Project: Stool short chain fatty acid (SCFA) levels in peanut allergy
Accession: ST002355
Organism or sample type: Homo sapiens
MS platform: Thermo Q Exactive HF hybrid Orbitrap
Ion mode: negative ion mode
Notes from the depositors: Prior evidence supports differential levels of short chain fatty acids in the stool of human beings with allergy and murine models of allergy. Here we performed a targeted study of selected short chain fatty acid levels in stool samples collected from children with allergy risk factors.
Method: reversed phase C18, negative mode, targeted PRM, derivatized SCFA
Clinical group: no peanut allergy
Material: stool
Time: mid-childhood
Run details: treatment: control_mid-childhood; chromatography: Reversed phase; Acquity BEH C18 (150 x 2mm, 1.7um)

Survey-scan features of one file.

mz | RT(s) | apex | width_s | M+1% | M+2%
318.8755 | 585 | 6.1e3 | 5 | - | -
164.0459 | 585 | 8.3e3 | 17 | - | -
399.0266 | 585 | 7.3e3 | 15 | - | -
359.9989 | 585 | 7.2e3 | 5 | - | -
198.9996 | 585 | 6.5e3 | 3 | - | -
187.0384 | 585 | 5.8e3 | 4 | - | -
174.9981 | 585 | 1.1e4 | 3 | - | -
161.8934 | 585 | 5.5e3 | 3 | - | -
154.9275 | 586 | 7.5e3 | 7 | - | -
171.0657 | 586 | 6.9e3 | 4 | - | -
329.0073 | 586 | 6.6e3 | 5 | - | -
199.0014 | 586 | 6.0e3 | 7 | - | -
360.1732 | 586 | 9.8e3 | 2 | - | -
234.1583 | 586 | 7.1e3 | 14 | - | -
312.1727 | 586 | 7.1e3 | 6 | - | -
375.8786 | 586 | 6.7e3 | 4 | - | -
455.0152 | 586 | 6.1e3 | 4 | - | -
248.9967 | 586 | 2.3e4 | 35 | - | -
287.0167 | 586 | 1.4e4 | 21 | - | -
333.0549 | 586 | 6.8e3 | 9 | - | -
314.8746 | 586 | 6.7e3 | 5 | - | -
322.8874 | 587 | 6.9e3 | 6 | - | -
377.0449 | 587 | 6.6e3 | 3 | - | -
227.9669 | 587 | 5.6e3 | 6 | - | -
429.0010 | 587 | 6.0e3 | 2 | - | -
477.0387 | 587 | 7.1e3 | 4 | - | -
230.9885 | 587 | 6.9e3 | 2 | - | -
209.9197 | 587 | 6.5e3 | 6 | - | -
216.0131 | 587 | 5.3e3 | 3 | - | -
235.8634 | 588 | 1.2e4 | 2 | - | -
241.8922 | 588 | 1.1e4 | 35 | - | -
170.9868 | 588 | 1.0e4 | 3 | - | -
267.9092 | 588 | 9.2e3 | 30 | - | -
375.2396 | 588 | 9.0e3 | 4 | - | -
216.9929 | 588 | 1.2e4 | 35 | - | -
229.1447 | 588 | 9.1e3 | 8 | - | -
327.0054 | 588 | 9.1e3 | 23 | - | -
184.8949 | 588 | 6.2e3 | 6 | - | -
261.0005 | 588 | 6.1e3 | 4 | - | -
219.0086 | 588 | 5.7e3 | 3 | - | -
